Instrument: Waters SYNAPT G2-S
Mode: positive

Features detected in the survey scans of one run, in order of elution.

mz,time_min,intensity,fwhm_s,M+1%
234.862,0.24,5.7e2,31,-
266.915,0.38,8.1e2,20,-
222.958,0.38,6.3e2,23,-
152.923,0.38,4.4e2,23,-
385.844,0.38,2.8e2,20,-
273.889,0.43,7.2e2,23,-
355.808,0.57,1.6e2,15,-
236.993,0.77,8.7e2,29,-
241.155,0.91,1.8e3,12,-
276.181,0.91,1.4e3,12,-
160.076,0.91,1.2e3,20,-
202.180,0.91,9.2e2,15,-
615.156,0.91,7.6e2,15,-
120.038,0.91,5.6e2,15,-
131.930,0.99,1.5e3,15,-
211.069,0.99,1.3e3,15,-
189.007,0.99,8.8e2,17,-
310.087,0.99,7.6e2,20,-
220.968,0.99,6.2e2,33,-
158.998,0.99,5.5e2,28,-
396.035,0.99,5.3e2,28,-
139.955,0.99,5.0e2,24,-
215.103,1.05,1.9e3,24,-
191.973,1.05,1.8e3,17,-
484.115,1.05,1.8e3,25,-
154.967,1.05,1.6e3,40,-
204.135,1.05,1.6e3,24,-
174.992,1.05,1.5e3,20,19
148.043,1.05,1.5e3,15,-
190.988,1.05,1.4e3,20,-
295.066,1.05,1.4e3,17,-
201.007,1.05,1.3e3,12,-
154.025,1.05,1.3e3,20,-
113.940,1.05,1.2e3,53,-
196.944,1.05,1.1e3,17,-
275.568,1.05,9.1e2,32,-
173.961,1.05,8.1e2,24,-
298.568,1.05,8.1e2,40,-
126.948,1.05,8.0e2,32,-
163.969,1.05,7.4e2,20,-
